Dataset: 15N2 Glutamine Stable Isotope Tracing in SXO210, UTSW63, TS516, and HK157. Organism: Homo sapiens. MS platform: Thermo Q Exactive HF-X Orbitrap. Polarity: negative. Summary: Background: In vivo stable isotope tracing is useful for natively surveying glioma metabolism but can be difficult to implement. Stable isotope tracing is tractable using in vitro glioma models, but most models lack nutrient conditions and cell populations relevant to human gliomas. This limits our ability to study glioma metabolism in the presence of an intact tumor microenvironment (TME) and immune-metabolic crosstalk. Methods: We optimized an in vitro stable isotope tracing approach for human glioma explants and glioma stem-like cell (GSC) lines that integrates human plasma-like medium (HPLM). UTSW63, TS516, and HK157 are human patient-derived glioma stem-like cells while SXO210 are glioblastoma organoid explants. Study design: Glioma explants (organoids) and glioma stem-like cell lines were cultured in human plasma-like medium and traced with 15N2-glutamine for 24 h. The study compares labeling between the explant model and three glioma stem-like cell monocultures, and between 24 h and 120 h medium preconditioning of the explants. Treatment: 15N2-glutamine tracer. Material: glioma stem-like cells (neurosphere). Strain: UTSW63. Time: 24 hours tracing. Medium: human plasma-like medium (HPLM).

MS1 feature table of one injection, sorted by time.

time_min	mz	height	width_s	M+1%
5.66	176.092	5.3e4	7	-
5.66	252.083	3.6e4	5	-
5.68	188.046	5.2e4	7	-
5.68	334.028	3.6e4	6	-
5.68	294.903	3.3e4	79	-
5.70	203.023	8.7e4	7	-
5.70	156.955	4.6e4	8	-
5.70	157.028	4.2e4	7	-
5.70	231.038	3.5e4	6	-
5.72	246.981	3.1e5	124	-
5.72	240.085	7.5e4	7	-
5.72	130.089	6.3e4	10	-
5.72	146.082	6.1e4	6	-
5.72	316.080	4.9e4	7	-
5.72	303.081	4.0e4	7	-
5.72	87.047	3.6e4	23	-
5.72	173.056	3.6e4	15	-
5.72	210.005	3.2e4	9	-
5.74	300.106	1.6e5	8	-
5.74	322.088	6.5e4	7	-
5.74	466.896	6.2e4	39	-
5.74	176.983	5.4e4	5	-
5.74	390.893	4.0e4	68	-
5.76	211.965	5.5e4	34	-
5.76	243.080	4.2e4	7	-
5.78	318.995	4.3e4	15	-
5.80	181.015	1.3e5	15	-
5.80	145.050	7.3e4	11	-
5.80	112.004	3.5e4	64	-
5.81	130.051	1.7e5	7	-
5.81	286.973	1.1e5	50	-
5.81	381.008	3.4e4	12	-
5.83	141.047	1.8e5	15	-
5.83	141.013	1.1e5	36	-
5.85	299.002	3.2e4	26	-
5.87	101.981	1.5e5	41	-
5.87	146.969	1.2e5	11	-
5.87	115.003	9.4e4	20	-
5.89	223.919	5.1e4	11	-
5.89	289.948	3.4e4	14	-
5.89	379.880	3.2e4	18	-
5.91	146.998	1.6e5	11	-
5.91	347.932	1.2e5	13	-
5.91	331.958	6.6e4	13	-
5.91	485.902	3.5e4	12	-
5.91	387.925	3.4e4	13	-
5.93	265.929	1.3e5	13	-
5.93	148.970	8.6e4	11	-
5.93	305.922	7.3e4	11	-
5.93	249.955	6.3e4	12	-
5.93	281.903	6.3e4	12	-
5.93	366.881	5.3e4	7	-
5.93	350.907	4.7e4	6	-
5.93	284.878	4.6e4	6	-
5.93	181.050	4.4e4	9	-
5.93	126.019	4.0e4	46	-
5.93	387.867	3.7e4	11	-
5.93	363.964	3.7e4	15	-
5.93	268.904	3.4e4	6	-
5.95	103.040	2.3e5	8	-
5.95	159.965	1.1e5	19	-
5.95	204.000	6.4e4	12	-
5.95	183.984	5.9e4	11	-
5.95	219.977	5.5e4	8	-
5.95	147.963	5.5e4	9	-
5.95	429.935	5.2e4	7	-
5.95	184.981	5.0e4	11	-
5.95	199.957	3.3e4	7	-
5.95	337.870	3.3e4	13	-
5.97	363.906	9.5e4	12	-
5.97	164.938	8.2e4	9	-
5.97	157.970	7.6e4	13	-
5.97	321.896	7.2e4	12	-
5.97	445.909	4.7e4	13	-
5.99	143.991	6.3e5	20	-
6.01	181.015	1.2e5	37	-
6.01	381.007	3.6e4	21	-
6.05	141.048	1.8e5	12	-
6.05	125.025	4.9e4	35	-
6.05	326.909	3.2e4	26	-
6.07	318.921	1.6e5	119	-
6.09	141.020	9.7e4	22	-
6.09	323.041	7.2e4	11	-
6.09	466.896	5.5e4	35	-
6.09	105.019	4.5e4	42	-
6.11	141.047	1.5e5	9	-
6.11	285.085	1.2e5	11	-
6.11	225.064	1.1e5	11	-
6.11	241.038	8.1e4	11	-
6.11	301.059	4.6e4	11	-
6.13	160.061	7.3e4	7	-
6.13	307.067	6.0e4	9	-
6.13	116.050	4.3e4	8	-
6.13	288.060	4.2e4	7	-
6.13	254.967	3.2e4	39	-
6.15	290.986	8.6e4	7	-
6.15	253.030	6.2e4	7	-
6.15	226.994	6.0e4	7	-
6.15	313.039	5.4e4	7	-
6.15	374.968	5.1e4	7	-
6.17	201.038	3.6e5	5	-
6.17	148.043	3.0e5	8	-
6.17	187.001	2.4e5	7	-
6.17	186.045	2.4e5	6	-
6.17	174.002	1.8e5	7	-
6.17	233.021	1.4e5	8	-
6.17	129.017	1.2e5	8	-
6.17	247.013	9.3e4	7	-
6.17	211.020	8.8e4	7	-
6.17	157.011	8.0e4	7	-
6.17	217.011	7.8e4	6	-
6.17	231.036	7.7e4	7	-
6.17	275.012	7.5e4	7	-
6.17	151.026	7.1e4	9	-
6.17	208.983	6.9e4	6	-
6.17	146.983	5.8e4	6	-
6.17	189.057	5.8e4	6	-
6.17	308.939	5.0e4	7	-
6.17	133.031	4.9e4	7	-
6.17	190.993	4.2e4	7	-
6.17	390.942	4.2e4	6	-
6.17	270.975	4.1e4	5	-
6.17	189.976	3.8e4	6	-
6.17	101.080	3.7e4	13	-
6.17	330.921	3.4e4	5	-
6.17	293.023	3.2e4	8	-
6.19	230.046	1.3e5	8	-
6.19	224.858	7.6e4	34	-
6.19	115.020	6.6e4	8	-
6.19	193.009	5.9e4	8	-
6.19	292.965	4.9e4	7	-
6.19	119.031	4.7e4	45	-
6.19	372.989	4.6e4	8	-
6.19	388.963	3.4e4	5	-
6.21	140.986	1.9e5	15	-
6.21	141.013	1.1e5	36	-
6.21	141.025	4.1e4	29	-
6.24	119.059	5.2e4	30	-
6.26	344.958	2.6e5	97	-
6.26	158.989	2.3e5	84	-
6.26	442.935	1.0e5	40	-
6.26	376.906	6.1e4	39	-
6.28	110.036	3.6e5	33	-
6.28	410.987	8.2e4	54	-
6.28	482.927	7.0e4	19	-
6.28	564.930	4.2e4	32	-
6.28	354.972	3.3e4	36	-
6.30	384.951	9.0e4	78	-
6.30	256.995	4.7e4	35	-
6.30	146.046	3.7e4	7	-
6.30	580.904	3.7e4	30	-
6.32	203.023	1.5e5	37	-
6.32	400.924	1.1e5	39	-
6.32	466.953	5.7e4	29	-
6.32	259.010	4.9e4	8	-
6.32	352.104	4.2e4	114	-
6.32	181.035	3.6e4	39	-
6.32	285.026	3.5e4	14	-
6.32	548.899	3.4e4	59	-
6.34	141.048	1.9e5	15	-
6.34	307.112	1.2e5	9	22
6.34	368.976	5.6e4	34	-
6.34	416.898	5.4e4	70	-
6.34	89.009	4.6e4	7	-
6.34	400.998	3.7e4	16	-
6.36	143.021	1.0e5	70	-
6.36	498.901	4.9e4	41	-
6.36	229.134	4.6e4	6	-
6.36	124.974	3.8e4	9	-
6.36	436.975	3.2e4	20	-
6.38	360.932	1.9e5	69	-
6.38	174.992	1.8e5	78	-
6.38	426.961	1.2e5	69	-
6.38	365.031	8.8e4	21	-
6.38	458.909	5.1e4	56	-
6.38	294.960	4.0e4	47	-
6.38	606.941	3.9e4	32	-
6.40	142.020	5.1e5	123	-
6.40	328.984	1.6e5	71	-
6.40	152.002	6.4e4	8	-
6.40	381.008	4.5e4	18	-
6.40	238.990	3.7e4	30	-
6.40	396.983	3.5e4	22	-
6.40	502.947	3.4e4	19	-
6.42	262.955	4.1e5	117	-
6.42	116.071	2.4e5	4	-
6.42	141.047	1.9e5	7	-
6.42	278.929	1.8e5	111	-
6.42	263.012	1.2e5	57	-
6.42	278.986	8.7e4	71	-
6.42	334.895	7.1e4	25	-
6.42	142.996	4.4e4	36	-
6.42	141.026	4.3e4	37	-
6.42	216.986	3.3e4	5	-
6.44	198.038	1.3e5	7	-
6.44	201.013	1.2e5	7	-
6.44	141.013	9.9e4	35	-
6.44	157.027	5.0e4	37	-
6.44	212.079	4.5e4	30	-
6.44	299.002	3.6e4	43	-
6.46	74.025	1.1e5	12	-
6.46	253.080	3.3e4	5	-
6.48	114.078	7.2e4	7	-
6.48	141.021	4.3e4	14	-
6.48	278.062	4.0e4	6	-
6.48	141.026	3.8e4	22	-
6.48	427.018	3.6e4	23	-
6.48	114.053	3.6e4	6	-
6.50	199.033	3.3e5	8	-
6.50	115.059	2.4e5	8	-
6.50	198.074	1.6e5	8	-
6.50	256.067	1.3e5	8	-
6.50	141.013	1.1e5	9	-
6.50	272.045	5.7e4	7	-
6.50	215.007	5.3e4	9	-
6.50	338.071	4.6e4	6	-
6.50	253.117	4.5e4	5	-
6.50	317.997	4.3e4	8	-
6.50	400.000	3.7e4	5	-
6.50	420.073	3.5e4	5	-
6.50	302.023	3.5e4	7	-
6.52	155.009	2.3e5	7	-
6.52	251.101	1.3e5	6	-
6.52	114.033	9.7e4	6	-
6.52	119.011	5.7e4	60	-
6.52	154.048	5.6e4	9	-
6.52	258.083	3.2e4	6	-
6.54	196.072	2.1e5	8	-
6.54	172.014	8.3e4	8	-
6.54	182.043	5.4e4	8	-
6.54	201.049	5.1e4	11	-
6.54	214.048	5.0e4	7	-
6.54	119.037	3.9e4	9	-
6.56	138.031	3.9e4	95	-
6.58	147.066	2.8e5	8	-
6.60	112.985	4.7e5	9	-
6.60	105.019	2.9e5	7	-
6.60	187.009	2.6e5	8	14
6.60	140.986	2.3e5	12	-
6.60	210.038	2.2e5	7	-
6.60	213.013	2.1e5	7	-
6.60	202.987	1.8e5	12	-
6.60	128.959	1.2e5	7	-
6.60	150.017	1.1e5	7	-
6.60	248.939	6.3e4	12	-
6.60	256.086	5.6e4	9	-
6.60	330.942	5.3e4	11	-
6.60	232.020	5.3e4	7	-
6.60	188.971	4.2e4	5	-
6.60	144.973	3.9e4	16	-
6.60	247.994	3.7e4	7	-
6.60	228.986	3.7e4	5	-
6.60	222.976	3.5e4	8	-
6.60	160.976	3.5e4	23	-
6.61	142.975	5.2e5	11	-
6.61	128.010	4.0e5	5	-
6.61	91.004	2.1e5	6	-
6.61	172.994	6.9e4	6	-
6.61	209.004	6.1e4	13	-
6.61	84.991	5.8e4	9	-
6.61	166.993	5.6e4	21	-
6.61	269.013	4.4e4	19	-
6.61	264.913	4.3e4	15	-
6.61	232.965	3.7e4	11	-
6.61	116.928	3.5e4	5	-
6.61	346.916	3.3e4	12	-
6.63	388.116	3.5e4	5	-
6.65	105.019	1.8e5	9	-
6.65	305.078	7.8e4	7	-
6.65	127.999	4.7e4	35	-
6.65	79.957	4.0e4	6	-
6.65	311.023	3.9e4	9	-
6.65	169.030	3.4e4	30	-
6.67	322.069	3.5e5	7	9
6.67	275.047	2.1e5	9	-
6.67	341.076	9.2e4	9	-
6.67	257.057	8.2e4	7	-
6.67	357.050	7.5e4	8	-
6.67	439.053	7.1e4	8	-
6.67	423.079	6.6e4	9	-
6.67	521.056	5.8e4	8	-
6.67	513.146	5.2e4	6	-
6.67	397.042	5.1e4	7	-
6.67	297.047	4.6e4	8	-
6.67	211.964	4.4e4	19	-
6.67	335.059	4.1e4	5	-
6.69	335.068	2.4e5	8	-
6.69	295.050	1.5e5	8	-
6.69	338.043	1.2e5	8	-
6.69	497.172	1.0e5	6	-
6.69	401.097	9.2e4	8	-
6.69	417.071	5.8e4	8	-
6.69	209.010	4.1e4	33	-
6.69	395.080	3.3e4	6	-
6.71	140.986	2.3e5	7	-
6.71	181.015	1.1e5	11	-
6.71	141.012	9.6e4	8	-
6.71	396.983	4.6e4	21	-
6.71	238.088	3.8e4	6	-
6.71	264.953	3.6e4	29	-
6.71	131.071	3.5e4	142	-
6.73	220.996	4.0e4	21	-
6.73	374.919	4.0e4	27	-
6.75	223.020	2.6e5	30	-
6.75	345.015	1.0e5	54	-
6.75	442.992	4.9e4	20	-
6.75	359.014	4.0e4	12	-
6.77	236.992	2.0e5	96	11
6.77	159.077	1.2e5	7	-
6.77	156.993	7.9e4	7	-
6.77	381.010	5.8e4	14	-
6.77	254.948	3.6e4	40	-
6.77	416.972	3.5e4	16	-
6.77	606.941	3.5e4	18	-
6.77	580.905	3.3e4	14	-
6.79	140.985	2.1e5	11	-
6.79	447.034	4.9e4	14	-
6.79	458.966	4.3e4	55	-
6.81	305.023	1.3e5	20	-
6.81	376.963	5.7e4	30	-
6.81	387.026	5.4e4	20	-
6.81	403.000	4.9e4	20	-
6.81	132.982	4.6e4	77	-
6.81	124.991	4.5e4	9	-
6.81	540.912	4.3e4	61	-
6.81	463.009	4.0e4	25	-
6.81	478.985	3.6e4	14	-
6.81	400.998	3.4e4	14	-
6.83	146.046	5.1e5	6	-
6.83	299.006	1.2e5	16	-
6.83	238.994	1.0e5	27	-
6.83	220.119	5.8e4	7	-
6.83	127.998	5.3e4	13	-
6.83	508.964	4.9e4	63	-
6.85	360.989	1.2e5	54	-
6.85	320.997	6.4e4	30	-
6.85	524.938	5.6e4	23	-
6.85	269.212	3.9e4	95	-
6.87	128.010	4.8e5	19	4
6.87	141.047	1.9e5	15	-
6.87	338.998	3.7e4	25	-
6.87	482.870	3.7e4	19	-
6.89	202.048	1.3e5	8	-
6.89	137.035	9.5e4	7	-
6.89	284.051	8.8e4	8	-
6.89	218.022	7.9e4	8	-
6.89	382.028	6.5e4	8	-
6.89	176.056	5.2e4	11	-
6.89	163.040	3.2e4	7	-
6.91	102.019	2.9e5	11	-
6.91	262.069	2.0e5	8	11
6.91	181.069	1.2e5	9	-
6.91	278.043	7.9e4	8	-
6.91	300.025	7.8e4	9	-
6.91	344.072	3.2e4	7	-
6.93	128.010	5.6e5	7	-
6.93	140.986	1.9e5	21	-
6.93	265.044	5.3e4	8	-
6.93	141.025	3.3e4	26	-
6.97	232.979	1.0e5	59	-
6.97	265.929	3.4e4	12	-
6.97	347.932	3.2e4	15	-
6.99	75.009	4.9e5	8	-
6.99	116.928	4.8e4	27	-
6.99	155.947	3.4e4	13	-
6.99	204.005	3.2e4	69	-
7.01	170.997	3.6e5	7	-
7.01	154.947	2.9e5	41	-
7.01	141.026	3.5e4	29	-
7.01	156.954	3.4e4	43	-
7.01	330.901	3.3e4	28	-
7.02	174.077	2.1e5	6	-
7.02	141.048	1.3e5	20	-
7.02	127.998	4.8e4	7	-
7.02	196.059	4.2e4	5	-
7.04	157.027	3.4e4	29	-
7.04	109.040	3.2e4	63	-
7.04	121.999	3.2e4	20	-
7.06	99.006	3.4e5	126	-
7.06	212.987	3.7e4	15	-
7.06	340.924	3.5e4	13	-
7.08	102.056	3.0e5	7	-
7.08	228.018	8.2e4	11	-
7.08	203.023	7.5e4	8	-
7.08	145.062	5.5e4	15	-
7.08	304.939	3.8e4	28	-
7.08	199.134	3.2e4	138	-
7.10	234.999	6.2e4	5	-
7.12	152.995	5.7e5	6	-
7.12	156.993	6.7e4	22	-
7.14	78.959	2.1e5	4	-
7.16	414.010	7.2e4	8	-
7.16	480.039	6.3e4	9	-
7.16	235.953	5.2e4	33	-
7.16	496.013	4.9e4	6	-
7.18	278.077	6.3e5	8	8
7.18	294.051	2.0e5	9	-
7.18	398.036	1.7e5	8	-
7.18	360.080	1.1e5	8	-
7.18	274.051	1.1e5	7	-
